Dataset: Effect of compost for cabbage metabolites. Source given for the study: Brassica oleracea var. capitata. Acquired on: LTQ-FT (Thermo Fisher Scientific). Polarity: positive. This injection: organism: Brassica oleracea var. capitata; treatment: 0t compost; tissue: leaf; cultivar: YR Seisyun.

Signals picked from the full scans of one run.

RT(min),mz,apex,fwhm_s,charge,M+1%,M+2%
44.58,376.021,1.5e4,20,-,-,-
44.58,609.238,1.2e4,123,-,-,-
44.61,188.020,2.2e4,16,-,-,-
44.61,304.636,1.1e4,99,-,-,-
44.61,253.086,1.1e4,22,-,-,-
44.61,304.646,1.0e4,14,-,-,-
44.61,391.284,9.7e3,30,-,-,-
44.61,223.526,9.6e3,20,-,-,-
44.61,546.279,9.3e3,20,-,-,-
44.61,363.181,4.7e3,14,-,-,-
44.64,551.351,3.2e4,85,-,-,-
44.64,470.357,2.1e4,65,-,-,-
44.64,1142.657,1.1e4,20,-,-,-
44.64,955.560,9.4e3,45,-,-,-
44.64,834.478,8.0e3,39,-,-,-
44.64,1118.763,7.8e3,14,1,88,-
44.68,739.455,9.8e3,12,-,-,-
44.71,381.035,3.7e4,12,-,-,-
44.71,266.232,2.8e4,14,-,-,-
44.71,376.021,1.3e4,29,-,-,-
44.71,702.214,1.3e4,63,-,-,-
44.71,378.019,1.3e4,36,-,-,-
44.71,235.185,1.1e4,55,-,-,-
44.71,716.459,9.8e3,8,-,-,-
44.74,188.019,2.6e4,26,-,-,-
44.74,1124.722,2.1e4,16,-,-,-
44.74,718.547,1.5e4,49,-,-,-
44.74,783.572,1.1e4,28,-,-,-
44.74,378.048,8.7e3,45,-,-,-
44.74,696.468,7.4e3,12,-,-,-
44.78,775.536,3.2e4,53,1,52,-
44.78,658.416,3.0e4,18,-,-,-
44.78,235.165,1.0e4,63,-,-,-
44.78,754.539,1.0e4,26,-,-,-
44.78,1123.535,8.0e3,28,-,-,-
44.81,1104.704,1.0e4,75,-,-,-
44.81,562.321,8.2e3,20,-,-,-
44.84,623.379,2.1e4,18,-,-,-
44.84,540.593,1.2e4,195,-,-,-
44.84,1125.614,1.1e4,71,-,-,-
44.84,269.814,1.0e4,16,-,-,-
44.84,613.458,9.2e3,47,-,-,-
44.84,540.622,9.0e3,53,-,-,-
44.87,937.589,1.9e4,67,-,-,-
44.87,189.018,1.5e4,39,-,-,-
44.87,779.542,1.4e4,57,-,-,-
44.87,757.556,1.1e4,16,-,-,-
44.87,810.955,8.1e3,16,-,-,-
44.91,493.117,2.0e4,32,-,-,-
44.91,956.622,1.8e4,39,-,-,-
44.94,117.589,1.4e4,43,-,-,-
44.94,954.647,8.4e3,24,-,-,-
44.97,308.000,2.6e4,20,-,-,-
44.97,1101.617,1.5e4,55,-,-,-
45.01,266.232,2.5e4,18,-,-,-
45.01,188.019,2.3e4,16,-,-,-
45.01,938.593,1.2e4,49,-,-,-
45.01,959.571,1.2e4,29,-,-,-
45.01,405.196,1.2e4,63,-,-,-
45.01,188.021,1.2e4,8,-,-,-
45.04,826.495,2.1e4,14,-,-,-
45.04,954.558,1.4e4,65,-,-,-
45.07,614.486,2.9e4,61,-,-,-
45.07,540.928,8.5e3,31,-,-,-
45.10,189.015,1.5e4,47,-,-,-
45.10,707.464,1.5e4,18,-,-,-
45.10,117.590,1.1e4,85,-,-,-
45.10,304.646,9.2e3,26,-,-,-
45.13,539.628,1.2e4,14,-,-,-
45.17,376.021,1.4e4,18,-,-,-
45.17,565.349,8.5e3,20,-,-,-
45.17,716.459,8.3e3,29,-,-,-
45.17,405.447,5.9e3,8,-,-,-
45.17,540.956,5.7e3,14,-,-,-
45.20,308.000,3.1e4,22,-,-,-
45.20,382.029,2.6e4,35,-,-,-
45.20,683.465,1.3e4,90,-,-,-
45.20,383.367,1.3e4,53,-,-,-
45.20,811.440,7.8e3,27,-,-,-
45.20,574.491,7.1e3,14,-,-,-
45.23,541.281,3.4e4,37,-,-,-
45.23,304.646,7.3e3,18,-,-,-
45.23,717.536,6.9e3,16,-,-,-
45.23,223.525,6.7e3,20,-,-,-
45.27,811.401,2.1e4,29,-,-,-
45.27,189.018,1.6e4,27,-,-,-
45.27,345.282,1.5e4,69,-,-,-
45.27,643.587,8.5e3,14,-,-,-
45.27,117.591,7.7e3,55,-,-,-
45.30,463.130,2.7e4,117,-,-,-
45.30,694.451,1.3e4,10,-,-,-
45.30,872.537,1.2e4,14,-,-,-
45.30,389.111,1.1e4,70,-,-,-
45.30,562.329,8.1e3,22,-,-,-
45.33,1123.716,3.2e4,110,-,-,-
45.33,556.173,1.6e4,59,-,-,-
45.33,716.534,1.5e4,68,-,-,-
45.33,754.539,7.8e3,12,-,-,-
45.37,266.232,2.8e4,10,-,-,-
45.37,376.021,1.7e4,10,-,-,-
45.37,609.237,1.3e4,31,-,-,-
45.37,850.503,5.2e3,20,-,-,-
45.40,830.528,1.2e4,20,-,-,-
45.40,812.421,1.1e4,67,-,-,-
45.40,684.467,8.1e3,14,-,-,-
45.43,834.504,9.0e3,41,-,-,-
45.43,640.286,8.3e3,31,-,-,-
45.46,309.997,2.3e4,66,-,-,-
45.49,359.750,1.1e4,25,-,-,-
45.49,1119.768,8.7e3,33,-,-,-
45.49,559.364,7.8e3,47,-,-,-
45.53,376.021,1.4e4,12,-,-,-
45.53,235.174,1.2e4,61,-,-,-
45.53,732.481,1.1e4,21,-,-,-
45.53,1065.636,1.1e4,53,-,-,-
45.53,813.500,1.0e4,20,-,-,-
45.56,253.086,1.2e4,25,-,-,-
45.56,1142.659,1.2e4,29,-,-,-
45.56,117.590,1.1e4,87,-,-,-
45.59,562.344,1.2e4,55,-,-,-
45.59,828.465,1.2e4,8,-,-,-
45.59,1100.710,1.2e4,16,-,-,-
45.63,381.035,4.1e4,23,-,-,-
45.63,308.000,3.0e4,22,-,-,-
45.63,759.468,2.7e4,14,-,-,-
45.63,188.019,2.6e4,18,-,-,-
45.63,266.232,2.4e4,20,-,-,-
45.63,718.574,1.2e4,33,-,-,-
45.63,541.614,1.1e4,39,-,-,-
45.63,1123.533,1.0e4,44,-,-,-
45.63,834.472,6.1e3,18,-,-,-
45.66,382.029,2.9e4,35,-,-,-
45.66,812.516,2.8e4,10,1,51,-
45.66,609.314,7.2e3,20,-,-,-
45.66,695.403,5.7e3,18,-,-,-
45.69,377.046,1.2e4,24,-,-,-
45.69,562.344,1.1e4,42,-,-,-
45.69,643.588,8.6e3,16,-,-,-
45.69,1125.760,6.6e3,23,-,-,-
45.72,327.271,2.1e4,8,-,-,-
45.72,726.443,1.7e4,8,-,-,-
45.72,545.944,9.3e3,16,-,-,-
45.76,726.344,1.6e4,25,-,-,-
45.76,189.018,1.5e4,37,-,-,-
45.76,1140.573,9.7e3,16,-,-,-
45.76,1106.671,8.0e3,27,-,-,-
45.76,937.588,5.9e3,14,-,-,-
45.79,741.526,1.3e4,80,-,-,-
45.79,405.196,9.8e3,54,-,-,-
45.79,756.516,9.0e3,93,-,-,-
45.79,565.349,7.4e3,17,-,-,-
45.79,671.464,5.4e3,14,-,-,-
45.82,539.619,1.2e4,10,-,-,-
45.82,612.290,9.6e3,31,-,-,-
45.82,756.539,6.8e3,25,-,-,-
45.82,469.339,5.5e3,17,-,-,-
45.85,327.271,2.3e4,8,-,-,-
45.85,723.460,1.2e4,27,-,-,-
45.85,540.927,7.5e3,42,-,-,-
45.89,541.281,3.1e4,65,-,-,-
45.89,757.519,6.1e3,14,-,-,-
45.92,715.455,2.3e4,161,-,-,-
45.92,311.995,9.3e3,73,-,-,-
45.92,540.621,8.3e3,15,-,-,-
45.95,381.037,3.9e4,13,-,-,-
45.95,1123.715,3.2e4,21,-,-,-
45.95,1218.775,1.5e4,21,-,-,-
45.95,579.271,1.0e4,17,-,-,-
45.95,541.616,9.9e3,13,-,-,-
45.95,834.478,7.7e3,30,-,-,-
45.95,855.502,6.9e3,11,-,-,-
45.98,757.558,2.3e4,125,-,-,-
45.98,249.206,1.6e4,23,-,-,-
45.98,376.021,1.2e4,17,-,-,-
45.98,1142.651,7.6e3,11,-,-,-
46.01,117.589,1.3e4,75,-,-,-
46.01,188.021,1.2e4,31,-,-,-
46.04,740.523,2.9e4,102,-,-,-
46.04,327.271,2.4e4,13,-,-,-
46.04,1104.704,1.2e4,28,-,-,-
46.04,1139.618,7.8e3,15,-,-,-
46.07,850.524,1.1e4,25,-,-,-
46.07,739.453,9.1e3,9,-,-,-
46.10,718.547,1.4e4,45,-,-,-
46.14,188.019,2.2e4,28,-,-,-
46.14,664.490,1.0e4,11,-,-,-
46.14,559.363,9.8e3,32,-,-,-
46.14,117.591,6.9e3,26,-,-,-
46.17,658.416,2.5e4,13,-,-,-
46.17,1121.732,1.3e4,21,-,-,-
46.17,853.494,1.3e4,24,-,-,-
46.17,694.452,1.1e4,28,-,-,-
46.17,562.320,7.8e3,41,-,-,-
46.17,381.026,4.4e3,23,-,-,-
46.20,304.641,2.0e4,214,-,-,-
46.20,189.015,1.5e4,42,-,-,-
46.20,1102.626,9.2e3,38,-,-,-
46.20,1134.745,7.8e3,23,-,-,-
46.20,304.645,7.3e3,48,-,-,-
46.20,742.474,7.1e3,13,-,-,-
46.23,266.232,2.4e4,30,-,-,-
46.23,888.532,1.6e4,24,-,-,-
46.23,223.531,1.1e4,21,-,-,-
46.23,541.274,6.7e3,15,-,-,-
46.23,612.209,6.5e3,17,-,-,-
46.23,1139.694,5.8e3,17,-,-,-
46.26,223.533,1.0e4,19,-,-,-
46.29,189.020,8.4e3,26,-,-,-
46.29,561.860,7.3e3,21,-,-,-
46.32,1142.659,1.1e4,21,-,-,-
46.32,561.852,8.1e3,32,-,-,-
46.35,1133.743,2.6e4,69,-,-,-
46.35,897.628,9.4e3,15,-,-,-
46.39,1124.722,2.5e4,88,-,-,-
46.39,883.506,2.2e4,17,-,-,-
46.39,189.018,1.7e4,20,-,-,-
46.39,810.501,1.4e4,19,-,-,-
46.39,188.021,1.1e4,7,-,-,-
46.39,235.185,1.0e4,59,-,-,-
46.39,741.465,7.3e3,22,-,-,-
46.39,609.411,6.6e3,43,-,-,-
46.42,266.232,2.4e4,19,-,-,-
46.42,463.130,1.7e4,37,-,-,-
46.42,397.383,1.5e4,19,-,-,-
46.42,378.048,1.0e4,100,-,-,-
46.42,363.171,1.0e4,56,-,-,-
46.45,188.018,2.5e4,37,-,-,-
46.45,721.453,1.5e4,24,-,-,-
46.45,1104.707,1.2e4,24,-,-,-
46.48,1118.649,1.7e4,164,-,-,-
46.48,643.587,8.4e3,13,-,-,-
46.51,900.532,3.6e4,26,1,44,-
46.51,188.017,2.8e4,19,-,-,-
46.51,537.149,2.5e4,9,-,-,-
46.51,379.029,1.3e4,72,-,-,-
46.54,482.324,1.3e4,15,-,-,-
46.54,1134.745,8.8e3,11,-,-,-
46.54,1102.614,8.4e3,15,-,-,-
46.57,842.564,1.3e4,20,-,-,-
46.60,308.000,3.0e4,11,-,-,-
46.60,610.296,1.2e4,11,-,-,-
46.60,304.646,1.1e4,56,-,-,-
46.60,540.957,7.6e3,21,-,-,-
46.60,612.288,7.4e3,15,-,-,-
46.63,309.997,2.4e4,49,-,-,-
46.63,810.956,8.5e3,74,-,-,-
46.63,726.299,7.2e3,24,-,-,-
46.66,1101.616,1.3e4,50,-,-,-
46.66,117.590,1.2e4,57,-,-,-
46.66,363.181,8.5e3,19,-,-,-
46.66,554.156,6.8e3,22,-,-,-
46.70,726.344,2.0e4,26,1,48,-
46.70,117.590,1.1e4,43,-,-,-
46.70,696.468,9.8e3,37,-,-,-
46.73,854.526,1.2e4,11,-,-,-
46.73,540.622,8.5e3,17,-,-,-
46.73,727.381,8.4e3,13,-,-,-
46.73,683.465,8.1e3,28,-,-,-
46.73,381.026,6.3e3,19,-,-,-
46.73,811.442,6.1e3,11,-,-,-
46.76,235.186,9.5e3,19,-,-,-
46.76,311.994,8.8e3,13,-,-,-
46.79,308.000,3.5e4,17,-,-,-
46.79,1121.732,1.2e4,31,-,-,-
46.79,379.048,7.5e3,24,-,-,-
46.79,727.396,5.9e3,11,-,-,-
46.82,1132.739,2.9e4,152,-,-,-
46.82,188.019,2.5e4,17,-,-,-
46.82,707.464,1.3e4,82,-,-,-
46.82,651.410,1.1e4,39,-,-,-
46.82,223.529,7.8e3,19,-,-,-
46.85,189.015,1.7e4,31,-,-,-
46.85,117.589,1.5e4,37,-,-,-
46.85,541.615,1.2e4,22,-,-,-
46.85,1124.537,9.3e3,15,-,-,-
46.85,304.646,8.3e3,26,-,-,-
46.85,377.050,8.0e3,13,-,-,-
46.88,327.271,2.9e4,48,-,-,-
46.88,309.997,2.2e4,7,-,-,-
46.88,376.022,1.7e4,37,-,-,-
46.88,376.051,7.6e3,65,-,-,-
46.88,609.314,5.0e3,26,-,-,-
46.91,266.232,2.5e4,20,-,-,-
46.91,304.641,2.0e4,42,-,-,-
46.91,810.436,1.5e4,70,-,-,-
46.91,810.493,1.1e4,17,-,-,-
46.91,859.563,8.4e3,13,-,-,-
46.91,555.182,7.5e3,26,-,-,-
46.91,540.599,6.5e3,26,-,-,-
46.94,726.443,1.3e4,18,-,-,-
46.94,833.540,6.9e3,18,-,-,-
46.94,609.411,4.8e3,11,-,-,-
46.97,345.282,1.8e4,67,-,-,-
47.00,1101.768,1.1e4,35,-,-,-
47.00,235.185,1.0e4,26,-,-,-
47.00,1104.705,9.7e3,31,-,-,-
47.00,562.328,9.0e3,24,-,-,-
47.03,188.021,2.6e4,13,-,-,-
47.03,858.558,2.1e4,44,-,-,-
47.03,610.274,1.5e4,11,-,-,-
47.03,363.174,5.8e3,9,-,-,-
47.07,469.353,3.2e4,103,-,-,-
47.07,631.397,3.1e4,149,1,55,-
47.07,723.459,1.2e4,31,-,-,-
47.07,810.455,1.2e4,63,-,-,-
47.07,609.238,1.2e4,88,-,-,-
47.07,117.591,9.4e3,44,-,-,-
47.07,726.300,8.4e3,24,-,-,-
47.10,327.271,3.1e4,29,-,-,-
47.10,1127.693,1.0e4,31,-,-,-
47.10,811.440,5.5e3,17,-,-,-
47.10,380.016,5.2e3,39,-,-,-
47.10,756.515,4.4e3,15,-,-,-
47.13,189.018,1.7e4,55,-,-,-
47.13,855.500,7.6e3,9,-,-,-
47.13,223.537,6.9e3,17,-,-,-
47.13,742.540,5.6e3,15,-,-,-
47.16,249.206,1.4e4,53,-,-,-
47.16,338.342,1.4e4,26,-,-,-
47.16,828.512,1.2e4,18,-,-,-
47.16,716.458,1.1e4,44,-,-,-
47.16,363.181,1.0e4,66,-,-,-
47.16,981.975,9.0e3,9,-,-,-
47.16,307.993,7.3e3,13,-,-,-
47.16,405.447,6.5e3,15,-,-,-
47.16,562.361,5.7e3,13,-,-,-
47.19,188.020,2.3e4,15,-,-,-
47.19,463.131,1.8e4,18,-,-,-
47.19,998.627,1.1e4,11,-,-,-
47.19,1119.767,6.8e3,18,-,-,-
47.22,632.400,1.5e4,31,-,-,-
47.22,311.995,1.0e4,35,-,-,-
47.22,1121.642,7.8e3,26,-,-,-
47.25,397.382,9.9e3,24,-,-,-
47.28,235.165,1.7e4,31,-,-,-
47.28,573.487,1.1e4,31,-,-,-
47.28,519.138,1.0e4,18,-,-,-
47.28,643.588,6.6e3,17,-,-,-
47.34,561.861,1.0e4,44,-,-,-
47.37,1139.695,8.9e3,22,-,-,-
47.37,611.261,6.4e3,13,-,-,-
47.40,850.497,7.5e3,38,-,-,-
47.43,726.344,2.2e4,27,-,-,-
47.43,612.291,1.3e4,20,-,-,-
47.43,379.048,1.0e4,17,-,-,-
47.43,378.014,9.1e3,9,-,-,-
47.43,125.345,6.1e3,11,-,-,-
47.46,664.491,2.1e4,94,-,-,-
47.46,1118.797,9.2e3,27,-,-,-
47.46,304.644,8.0e3,18,-,-,-
47.46,741.527,6.7e3,11,-,-,-
47.49,188.019,3.1e4,35,-,-,-
47.49,327.271,2.9e4,22,-,-,-
47.49,541.281,2.7e4,22,-,-,-
47.49,378.018,1.7e4,29,-,-,-
47.49,125.347,7.0e3,9,-,-,-
47.49,776.231,6.8e3,16,-,-,-
47.52,308.000,3.7e4,18,-,-,-
47.52,236.180,1.4e4,11,-,-,-
47.55,188.016,2.3e4,53,-,-,-
47.55,732.481,1.4e4,24,-,-,-
47.55,981.975,1.3e4,18,-,-,-
47.55,810.939,1.2e4,37,-,-,-
47.55,609.228,5.5e3,13,-,-,-
47.58,405.196,1.0e4,29,-,-,-
47.61,540.927,8.4e3,14,-,-,-
47.64,327.271,3.1e4,13,-,-,-
47.64,345.282,1.7e4,36,-,-,-
47.64,379.029,1.5e4,65,-,-,-
47.64,721.444,1.0e4,48,-,-,-
47.64,1140.699,9.0e3,16,-,-,-
47.64,810.340,7.9e3,24,-,-,-
47.68,1124.722,2.6e4,62,-,-,-
47.68,524.371,1.7e4,18,-,-,-
47.68,235.174,1.3e4,6,-,-,-
47.68,608.267,7.6e3,29,-,-,-
47.68,379.047,5.4e3,15,-,-,-
47.71,556.173,2.9e4,26,-,-,-
47.71,810.454,9.0e3,68,-,-,-
47.74,1139.574,1.3e4,73,1,70,-
47.74,539.618,1.3e4,9,-,-,-
47.74,540.593,1.0e4,38,-,-,-
47.74,671.464,9.8e3,15,-,-,-
47.77,188.017,2.1e4,71,-,-,-
47.77,833.500,9.8e3,42,-,-,-
47.77,559.363,7.1e3,24,-,-,-
47.77,497.111,6.5e3,16,-,-,-
47.80,188.018,2.3e4,68,-,-,-
47.80,188.021,1.0e4,9,-,-,-
47.80,540.623,8.8e3,22,-,-,-
47.83,378.018,1.2e4,9,-,-,-
47.83,663.411,9.2e3,13,-,-,-
47.83,381.028,7.9e3,46,-,-,-
47.83,716.511,7.6e3,7,-,-,-
47.86,309.997,2.9e4,60,-,-,-
47.86,327.271,2.5e4,7,-,-,-
47.86,189.018,1.7e4,42,-,-,-
47.86,818.915,1.4e4,70,-,-,-
47.86,1140.572,1.1e4,18,-,-,-
47.86,1125.760,7.6e3,79,-,-,-
